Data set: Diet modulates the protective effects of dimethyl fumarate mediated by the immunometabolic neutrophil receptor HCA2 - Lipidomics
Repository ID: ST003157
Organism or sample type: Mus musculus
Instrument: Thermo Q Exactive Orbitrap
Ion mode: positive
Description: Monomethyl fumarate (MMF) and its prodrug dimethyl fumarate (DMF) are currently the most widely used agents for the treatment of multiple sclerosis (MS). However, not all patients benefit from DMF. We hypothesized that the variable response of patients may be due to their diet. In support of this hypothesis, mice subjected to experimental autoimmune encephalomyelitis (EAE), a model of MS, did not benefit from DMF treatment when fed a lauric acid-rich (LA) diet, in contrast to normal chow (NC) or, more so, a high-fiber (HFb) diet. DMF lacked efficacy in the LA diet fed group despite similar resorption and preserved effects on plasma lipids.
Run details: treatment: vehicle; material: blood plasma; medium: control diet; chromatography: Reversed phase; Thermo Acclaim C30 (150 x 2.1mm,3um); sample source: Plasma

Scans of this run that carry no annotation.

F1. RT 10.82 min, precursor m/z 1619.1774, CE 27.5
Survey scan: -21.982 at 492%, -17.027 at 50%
184.074	100
649.519	28
650.521	22
146.982	20
773.513	13
625.521	7
774.516	7
626.523	7
808.587	6
832.589	5

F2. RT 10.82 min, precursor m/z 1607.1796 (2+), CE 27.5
649.519	100
832.585	68
773.511	62
650.523	50
833.586	37
810.605	35
782.567	25
774.512	24
599.503	23
723.494	21

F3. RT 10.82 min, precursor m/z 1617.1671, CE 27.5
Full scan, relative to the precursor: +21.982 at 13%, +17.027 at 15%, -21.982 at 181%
649.519	100
773.510	39
146.982	31
832.587	27
184.074	21
599.505	15
782.571	11
650.523	10
198.089	10
723.497	10

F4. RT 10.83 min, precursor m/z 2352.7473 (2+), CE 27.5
782.575	100
832.589	76
723.497	65
649.520	52
773.514	51
599.503	50
2494.470	46
2251.841	43
2048.681	42
1385.791	36

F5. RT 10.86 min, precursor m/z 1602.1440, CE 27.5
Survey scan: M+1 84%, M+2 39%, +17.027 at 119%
184.074	100
810.610	5
125.000	3
748.931	1
349.409	1

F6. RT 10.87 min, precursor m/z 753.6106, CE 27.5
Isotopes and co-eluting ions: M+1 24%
184.074	100
91.953	11
86.097	3
698.161	1
462.243	1

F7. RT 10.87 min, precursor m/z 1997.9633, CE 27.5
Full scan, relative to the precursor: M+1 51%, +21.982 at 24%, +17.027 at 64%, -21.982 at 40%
649.521	100
184.074	48
832.585	44
146.982	41
773.507	41
650.524	32
599.504	32
782.567	24
198.090	19
723.496	18

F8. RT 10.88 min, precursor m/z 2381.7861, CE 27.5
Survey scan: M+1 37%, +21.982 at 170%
184.074	100
810.600	5
185.077	5
649.515	4
710.486	3
975.880	3
198.090	2
220.602	2
214.646	2

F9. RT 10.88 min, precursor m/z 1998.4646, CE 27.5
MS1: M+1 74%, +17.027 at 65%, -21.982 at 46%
649.517	100
184.074	59
146.982	41
832.590	37
773.507	36
650.526	34
599.507	31
782.568	21
723.500	17
774.518	16

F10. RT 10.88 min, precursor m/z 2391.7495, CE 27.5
184.074	100
649.521	74
832.587	38
773.518	30
599.503	29
782.566	23
833.587	19
2386.396	17
198.089	17
1480.344	17

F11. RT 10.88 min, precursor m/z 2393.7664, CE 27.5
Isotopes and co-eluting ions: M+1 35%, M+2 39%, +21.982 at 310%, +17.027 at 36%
184.074	100
649.523	15
832.584	8
650.522	7
773.513	6
185.077	6
810.608	5
1129.851	5
198.089	4
723.506	4

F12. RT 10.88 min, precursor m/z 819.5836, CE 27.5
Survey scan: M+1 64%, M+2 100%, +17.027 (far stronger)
184.074	100
91.949	64
91.955	32
327.701	14
508.203	12
127.053	11

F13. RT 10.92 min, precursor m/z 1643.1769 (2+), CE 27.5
649.519	100
832.585	63
773.512	55
650.522	53
833.589	40
774.515	32
627.537	7
341.306	5
628.541	3
489.238	3

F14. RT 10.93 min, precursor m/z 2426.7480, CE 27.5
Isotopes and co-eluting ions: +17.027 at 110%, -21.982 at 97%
184.074	100
649.521	99
832.586	55
773.502	46
198.090	18
650.523	17
833.590	16
627.534	14
599.494	14
1664.440	13

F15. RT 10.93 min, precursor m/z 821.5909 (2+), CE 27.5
184.074	100
185.077	11
125.000	2
184.098	1
526.327	1
334.109	1
383.398	1
115.825	1
208.625	1

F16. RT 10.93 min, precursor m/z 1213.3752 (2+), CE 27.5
649.519	100
650.523	72
773.512	45
832.586	45
782.568	33
833.590	28
599.504	26
723.497	25
774.519	23
783.576	17

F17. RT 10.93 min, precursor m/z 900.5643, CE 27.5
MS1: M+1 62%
649.519	100
146.982	53
773.511	37
86.097	26
832.577	15
91.950	13
627.534	10
341.304	8
649.411	5
515.896	4

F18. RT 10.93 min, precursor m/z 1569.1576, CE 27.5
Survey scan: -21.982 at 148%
184.074	100
125.000	5
185.077	3
568.999	3
274.266	2
229.519	2
245.636	2
247.646	2
236.845	2
241.943	2

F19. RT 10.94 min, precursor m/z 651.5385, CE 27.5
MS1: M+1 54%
91.954	100
57.070	87
91.947	68
67.055	60
109.102	57
95.086	51
79.055	45
81.070	43
595.781	41
91.055	38

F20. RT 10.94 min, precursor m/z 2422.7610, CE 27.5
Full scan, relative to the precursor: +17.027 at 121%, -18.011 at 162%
184.074	100
649.515	34
832.588	19
773.517	12
833.596	11
760.009	10
650.526	9
810.603	8
844.186	8
615.243	7

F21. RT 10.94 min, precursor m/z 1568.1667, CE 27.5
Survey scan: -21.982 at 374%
184.074	100
777.782	5
810.615	4
1323.421	4
793.082	4
1456.244	4
739.828	3
351.673	3
263.187	3
214.907	2

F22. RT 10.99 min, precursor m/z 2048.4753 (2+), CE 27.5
649.519	100
832.585	81
773.511	57
650.522	37
833.589	37
774.515	26
627.535	6
834.593	6
651.525	5
1643.175	4

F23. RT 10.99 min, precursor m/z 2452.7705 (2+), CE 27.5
832.586	100
649.519	86
773.512	65
833.590	27
650.524	22
774.516	18
1642.187	9
1643.203	6
627.543	6
341.306	3

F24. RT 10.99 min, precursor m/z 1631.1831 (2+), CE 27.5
649.519	100
832.586	68
773.512	54
650.523	36
833.589	27
774.517	23
810.604	22
627.535	10
526.332	9
808.588	8

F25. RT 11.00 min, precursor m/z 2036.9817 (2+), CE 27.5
649.519	100
832.586	81
773.512	60
650.522	44
833.589	41
774.514	25
810.605	16
808.587	10
834.592	10
627.538	8

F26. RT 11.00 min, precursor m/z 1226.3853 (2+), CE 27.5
184.074	100
649.519	88
773.512	39
650.524	37
832.583	34
833.596	25
774.515	20
810.604	13
625.520	10
627.538	9

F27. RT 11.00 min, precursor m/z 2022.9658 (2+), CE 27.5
649.519	100
832.586	86
773.513	54
833.590	33
650.523	30
782.571	22
774.512	20
599.504	14
723.495	12
627.538	8

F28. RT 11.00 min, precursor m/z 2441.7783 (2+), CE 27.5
832.586	100
649.518	95
773.512	67
833.588	43
650.523	37
774.516	33
808.575	16
834.591	11
651.525	10
782.570	9

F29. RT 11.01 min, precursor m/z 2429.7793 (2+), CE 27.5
832.585	100
649.519	89
773.511	61
833.589	59
650.522	46
774.512	32
834.590	22
782.575	16
810.599	13
599.502	13

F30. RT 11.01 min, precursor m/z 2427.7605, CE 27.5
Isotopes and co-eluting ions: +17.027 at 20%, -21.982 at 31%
649.519	100
773.515	43
832.585	40
650.523	31
184.073	19
774.521	14
599.504	13
782.574	11
198.089	11
723.500	11

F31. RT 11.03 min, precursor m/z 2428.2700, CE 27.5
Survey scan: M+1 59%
649.520	100
773.511	49
832.585	47
650.524	42
833.590	23
184.074	16
774.525	16
198.089	13
651.520	11
599.502	11

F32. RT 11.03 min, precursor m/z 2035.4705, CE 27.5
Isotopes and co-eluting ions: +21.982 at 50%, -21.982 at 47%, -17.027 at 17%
649.518	100
773.515	41
832.586	33
650.524	31
146.982	25
184.074	16
625.514	15
774.519	11
833.592	9
808.583	7

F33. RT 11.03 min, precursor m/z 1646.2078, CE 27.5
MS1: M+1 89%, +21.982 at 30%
184.074	100
650.521	5
649.520	4
651.526	4
125.000	3
146.982	3
810.600	3
198.089	2
185.078	2
775.524	2

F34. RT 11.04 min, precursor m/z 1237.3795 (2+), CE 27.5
649.519	100
773.511	48
832.586	44
650.522	33
833.589	19
774.515	16
627.537	8
341.306	4
489.240	3
651.528	3

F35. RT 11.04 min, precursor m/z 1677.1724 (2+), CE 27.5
649.519	100
832.586	76
773.510	53
650.524	36
833.588	32
774.518	26
627.532	7
649.624	6
651.526	6
834.592	6

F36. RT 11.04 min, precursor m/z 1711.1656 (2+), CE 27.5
649.519	100
832.585	100
773.511	75
650.523	53
833.589	52
774.515	35
627.539	11
1840.881	6
1570.522	5
1524.446	5

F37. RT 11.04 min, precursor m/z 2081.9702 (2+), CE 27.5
832.585	100
649.519	94
773.510	69
833.590	30
650.521	29
774.515	17
834.603	9
832.735	8
1643.175	7
2703.588	7

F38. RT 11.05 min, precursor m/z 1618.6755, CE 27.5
649.519	100
625.519	57
146.982	48
773.511	35
749.512	29
832.584	25
808.584	22
650.520	17
184.074	13
603.540	13

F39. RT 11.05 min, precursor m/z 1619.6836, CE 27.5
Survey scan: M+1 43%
184.074	100
649.519	19
146.982	13
650.521	11
625.516	10
626.521	7
810.602	6
773.510	5
832.585	5
749.509	4

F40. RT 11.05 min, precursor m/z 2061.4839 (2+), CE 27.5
649.519	100
832.585	77
773.510	55
833.586	45
650.521	43
774.512	22
675.536	21
858.606	16
651.526	14
808.586	9

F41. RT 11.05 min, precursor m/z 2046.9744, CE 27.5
649.519	100
773.512	41
832.583	30
650.523	30
146.982	29
808.591	18
625.521	14
627.537	13
184.074	13
749.516	13

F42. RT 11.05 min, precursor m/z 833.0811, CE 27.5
146.982	100
649.518	90
86.097	46
650.523	23
341.306	12
91.953	10
773.508	10
627.535	10
489.238	9
649.410	6

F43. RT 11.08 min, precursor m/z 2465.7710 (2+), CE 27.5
808.581	100
625.524	88
749.516	75
832.586	70
4061.013	56
626.526	55
809.586	52
3834.744	52
855.535	49
2170.010	45

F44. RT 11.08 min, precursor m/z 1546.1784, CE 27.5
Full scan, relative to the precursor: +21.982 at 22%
184.074	100
760.585	3
125.000	3
786.604	3
198.090	1

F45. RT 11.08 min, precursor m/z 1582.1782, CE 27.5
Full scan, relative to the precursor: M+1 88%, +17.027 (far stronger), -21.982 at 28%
184.074	100
625.520	24
146.982	21
808.592	18
626.527	13
599.506	9
749.513	9
723.498	7
809.599	6
750.519	6

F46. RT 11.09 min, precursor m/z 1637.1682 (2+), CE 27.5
625.521	100
808.582	73
749.513	55
502.329	44
3108.989	43
2289.303	37
809.570	37
626.519	36
488.577	34
506.366	32

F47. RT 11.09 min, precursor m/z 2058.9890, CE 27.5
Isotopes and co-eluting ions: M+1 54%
649.524	100
146.982	67
808.589	60
626.523	49
773.511	42
832.597	42
603.536	39
625.516	38
765.480	32
184.073	31

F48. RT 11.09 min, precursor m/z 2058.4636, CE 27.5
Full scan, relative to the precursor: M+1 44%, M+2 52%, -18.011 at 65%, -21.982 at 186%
625.518	100
649.521	71
146.982	48
1972.166	42
1867.457	40
626.521	38
1771.359	37
749.516	36
808.585	34
773.511	32

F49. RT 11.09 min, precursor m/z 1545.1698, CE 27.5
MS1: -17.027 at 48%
184.074	100
986.085	5
1137.644	4
185.077	4
125.000	4
355.588	3
220.193	3
299.788	3
154.651	2
125.778	2

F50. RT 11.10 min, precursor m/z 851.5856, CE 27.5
184.074	100
91.950	50
185.079	25
415.505	20
612.850	19
323.949	19
134.065	16

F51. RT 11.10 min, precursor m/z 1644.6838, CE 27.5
184.074	100
625.517	52
146.982	50
675.539	33
649.518	27
1384.846	23
927.173	21
1101.978	19
851.601	18
546.563	16

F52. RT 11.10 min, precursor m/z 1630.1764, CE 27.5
625.523	100
626.526	97
184.074	89
146.982	75
808.586	71
278.247	39
310.782	36
198.017	30

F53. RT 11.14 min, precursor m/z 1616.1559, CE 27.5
1138.462	100
1008.461	90
994.243	82
265.731	63
195.332	63
275.929	59
297.565	56
154.706	45
125.806	41
127.074	40

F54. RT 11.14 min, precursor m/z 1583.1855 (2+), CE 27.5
808.586	100
625.519	85
749.512	69
786.602	49
603.541	19
502.333	11
750.514	9
626.520	7
809.589	7
800.615	6

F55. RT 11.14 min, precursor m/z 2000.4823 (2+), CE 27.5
808.584	100
625.519	81
749.512	67
809.590	46
626.521	28
649.518	24
750.515	21
832.585	19
773.514	19
603.539	14

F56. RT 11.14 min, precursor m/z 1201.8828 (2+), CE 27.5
625.518	100
808.584	67
749.512	57
809.588	28
626.522	26
603.537	21
750.515	21
604.543	7
465.242	4
198.089	4

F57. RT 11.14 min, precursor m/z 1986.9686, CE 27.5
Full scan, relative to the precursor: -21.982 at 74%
625.519	100
808.586	72
749.513	67
146.982	34
603.540	28
184.073	20
626.519	14
198.089	14
502.330	9
506.364	8

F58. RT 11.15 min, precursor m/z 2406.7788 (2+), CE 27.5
808.584	100
625.516	63
749.510	58
809.592	49
750.515	29
626.523	26
649.518	17
810.591	16
832.588	16
833.584	15

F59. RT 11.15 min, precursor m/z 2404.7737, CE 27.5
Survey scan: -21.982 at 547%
625.519	100
808.585	65
749.512	56
626.525	36
809.590	24
832.587	24
184.074	23
773.519	22
603.540	21
649.522	21

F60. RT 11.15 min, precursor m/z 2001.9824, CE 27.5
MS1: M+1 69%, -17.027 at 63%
184.074	100
625.519	93
146.982	65
626.524	65
749.510	56
808.578	54
809.592	47
750.516	31
198.089	25
649.521	22

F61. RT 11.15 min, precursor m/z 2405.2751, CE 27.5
625.518	100
808.581	72
749.508	47
649.522	36
626.529	36
603.532	34
750.518	26
809.591	24
184.073	21
773.510	20

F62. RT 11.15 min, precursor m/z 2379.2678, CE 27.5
184.074	100
625.518	48
808.585	46
749.513	37
198.090	23
603.536	23
502.332	19
506.360	16
1198.877	16
809.594	13

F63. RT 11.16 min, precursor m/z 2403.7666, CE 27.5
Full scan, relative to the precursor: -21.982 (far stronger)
625.516	100
749.515	60
808.587	50
184.074	25
603.540	25
809.592	23
1244.067	20
358.145	17
198.089	14
171.481	11

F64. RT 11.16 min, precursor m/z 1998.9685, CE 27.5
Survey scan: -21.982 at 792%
625.521	100
808.584	64
749.517	54
184.074	49
146.983	31
649.520	30
502.334	28
198.090	23
1283.462	21
958.453	16

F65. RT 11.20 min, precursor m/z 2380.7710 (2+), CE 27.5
808.585	100
625.519	60
749.512	58
809.588	25
603.536	13
626.522	13
750.515	13
1594.182	10
1595.188	6
800.619	5

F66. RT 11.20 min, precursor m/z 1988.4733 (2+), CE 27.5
808.585	100
625.519	73
749.512	61
809.588	43
626.523	28
750.515	24
603.537	15
810.593	7
604.540	6
1595.187	6

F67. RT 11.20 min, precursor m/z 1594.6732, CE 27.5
625.519	100
749.512	52
146.982	50
808.585	46
603.537	28
626.522	16
750.514	8
809.586	8
198.090	6
465.239	4

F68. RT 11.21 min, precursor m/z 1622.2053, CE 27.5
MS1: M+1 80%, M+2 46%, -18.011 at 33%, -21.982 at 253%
184.074	100
603.541	4
198.089	4
502.333	3
125.000	3
146.982	2
185.077	2
944.389	2
974.634	2
1392.478	2

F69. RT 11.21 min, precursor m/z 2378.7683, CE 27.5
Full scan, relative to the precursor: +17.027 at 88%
184.074	100
502.330	43
808.586	37
749.513	29
198.089	28
625.518	27
506.360	24
824.555	17
603.537	16
1198.381	14

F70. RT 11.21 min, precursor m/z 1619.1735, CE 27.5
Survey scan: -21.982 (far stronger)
625.521	100
649.523	86
650.521	70
146.982	59
184.074	40
1084.437	39
808.592	35
926.963	34
389.757	33
857.961	32

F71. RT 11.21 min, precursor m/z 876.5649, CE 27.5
146.982	100
91.949	83
625.518	83
86.097	50
808.584	33
91.956	27
749.508	27
603.535	18
506.030	13
458.205	13

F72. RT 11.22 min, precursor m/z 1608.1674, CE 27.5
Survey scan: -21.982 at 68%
184.074	100
146.982	55
625.520	43
626.526	33
808.585	33
749.522	32
651.544	20
760.054	16
604.543	16
302.766	15

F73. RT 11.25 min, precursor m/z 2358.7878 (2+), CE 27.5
786.603	100
1572.203	27
787.605	24
1573.204	15
800.614	5
808.586	3
524.375	2
625.520	2
801.623	2
788.613	2

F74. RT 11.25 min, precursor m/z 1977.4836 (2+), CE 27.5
808.585	100
625.519	62
749.511	57
809.588	46
786.603	42
626.522	25
750.515	23
787.606	19
603.536	15
810.593	11

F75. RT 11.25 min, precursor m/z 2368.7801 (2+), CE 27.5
808.585	100
749.512	48
625.519	46
809.589	40
786.603	38
626.522	15
750.516	14
787.604	13
1595.185	13
1594.188	12

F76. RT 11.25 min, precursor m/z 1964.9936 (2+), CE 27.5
786.603	100
787.606	35
1572.200	21
1573.205	13
800.617	5
788.610	5
1574.199	4
524.374	2
801.623	2
969.673	1

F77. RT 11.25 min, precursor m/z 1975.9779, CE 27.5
184.074	100
625.519	37
808.584	29
749.512	21
146.982	15
786.605	9
603.539	8
626.523	7
198.090	7
809.587	5

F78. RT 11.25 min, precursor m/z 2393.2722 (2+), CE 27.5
808.585	100
625.519	58
749.512	54
809.590	35
626.522	20
750.514	19
832.584	12
603.535	11
649.518	11
1594.169	10

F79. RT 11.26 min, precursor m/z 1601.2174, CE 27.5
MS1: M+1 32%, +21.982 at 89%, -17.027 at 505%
184.074	100
185.078	13
502.333	7
186.079	5
198.090	4
506.366	3
125.000	3
577.052	2
445.338	2
171.224	2

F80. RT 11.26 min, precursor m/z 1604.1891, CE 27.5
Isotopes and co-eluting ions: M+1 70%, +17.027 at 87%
184.074	100
125.000	2
786.610	2
818.608	2
952.515	2
184.098	2
367.889	2
550.716	2
146.982	2
437.226	2

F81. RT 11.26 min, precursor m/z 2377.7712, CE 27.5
184.074	100
198.090	31
808.588	31
625.522	30
502.335	29
506.364	26
603.543	23
749.509	15
1198.389	14
813.226	12

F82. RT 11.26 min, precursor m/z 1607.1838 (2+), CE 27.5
808.587	100
625.517	89
749.507	71
626.526	31
809.586	31
603.540	25
750.521	24
649.521	22
832.592	22
773.515	21

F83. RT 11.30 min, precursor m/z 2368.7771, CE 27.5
184.074	100
625.518	57
808.585	48
749.511	37
809.588	20
626.520	18
603.540	14
750.518	14
198.089	12
599.504	8

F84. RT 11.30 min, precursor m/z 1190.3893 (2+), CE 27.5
184.074	100
625.519	33
749.513	26
808.587	25
626.524	8
750.515	8
786.610	8
809.591	7
603.537	7
787.608	5

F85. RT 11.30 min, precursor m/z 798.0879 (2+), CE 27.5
184.074	100
614.519	7
502.334	6
185.077	5
594.892	4
550.681	3
146.981	3
402.451	3
153.861	2
125.000	2

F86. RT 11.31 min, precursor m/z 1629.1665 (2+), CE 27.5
808.583	100
625.519	78
749.511	62
809.589	49
750.513	32
626.521	27
603.535	18
604.540	9
810.594	9
414.815	5

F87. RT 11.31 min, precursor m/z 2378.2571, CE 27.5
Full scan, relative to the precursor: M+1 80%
184.074	100
625.521	53
808.586	38
502.333	28
198.089	26
749.510	20
506.361	18
626.518	16
824.551	15
809.591	15

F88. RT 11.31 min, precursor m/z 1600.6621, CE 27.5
184.074	100
185.078	12
502.332	5
198.089	4
125.000	3
186.078	3
625.517	3
503.338	3
603.535	2
506.362	2

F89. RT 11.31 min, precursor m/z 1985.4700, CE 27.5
184.074	100
502.329	66
506.363	56
198.090	43
806.085	27
805.576	26
824.552	26
625.518	22
779.418	21
1199.374	20

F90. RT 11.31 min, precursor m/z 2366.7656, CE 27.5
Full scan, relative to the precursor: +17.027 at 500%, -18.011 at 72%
184.074	100
808.587	34
625.523	33
749.515	17
786.602	16
1153.369	13
603.540	12
643.977	10
295.460	8
318.472	8

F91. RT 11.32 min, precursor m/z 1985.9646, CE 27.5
184.074	100
625.522	85
502.331	70
506.364	66
198.089	60
749.512	40
808.595	33
146.982	29
806.586	28
992.582	23

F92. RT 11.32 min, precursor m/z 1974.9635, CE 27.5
625.519	100
184.074	74
749.507	50
808.586	50
146.982	40
626.523	28
809.593	23
603.536	23
782.568	13
750.520	13

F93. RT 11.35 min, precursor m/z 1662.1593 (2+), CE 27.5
808.587	100
625.518	67
749.513	50
603.538	15
1596.025	8
1594.195	7
507.446	6
465.243	5
721.431	5
805.113	4

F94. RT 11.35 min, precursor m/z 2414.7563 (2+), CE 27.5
808.585	100
625.520	57
749.516	56
809.590	35
626.525	19
750.521	18
1594.176	11
603.539	11
810.604	8
1542.741	7

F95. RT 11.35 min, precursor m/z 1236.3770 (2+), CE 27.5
808.586	100
625.519	97
749.512	72
809.589	66
626.523	57
750.516	49
603.535	20
810.597	16
627.525	8
751.523	7

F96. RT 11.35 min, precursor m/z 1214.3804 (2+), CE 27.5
625.520	100
808.586	78
749.511	66
626.520	60
649.519	47
809.588	38
650.528	37
750.515	37
832.579	22
603.538	22

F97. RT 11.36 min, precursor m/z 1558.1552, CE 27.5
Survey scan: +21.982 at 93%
184.074	100
185.077	15
186.078	6
728.173	5
700.017	5
1445.146	5
887.953	5
726.278	4
254.751	4
168.311	4

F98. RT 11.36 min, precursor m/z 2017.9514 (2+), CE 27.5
808.587	100
625.518	77
749.512	55
809.586	52
626.523	28
750.517	27
603.536	14
810.590	9
3856.925	9
751.520	8

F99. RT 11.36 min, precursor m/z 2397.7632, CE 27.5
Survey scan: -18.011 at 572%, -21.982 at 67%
625.521	100
749.512	60
808.584	58
184.074	58
809.594	50
626.524	36
750.516	33
603.538	25
198.089	20
810.589	18

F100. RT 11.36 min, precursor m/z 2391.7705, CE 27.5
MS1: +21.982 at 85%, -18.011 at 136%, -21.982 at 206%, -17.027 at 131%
625.517	100
749.514	76
808.583	72
184.074	70
626.522	35
2212.525	19
809.586	19
773.495	17
954.301	15
800.877	15
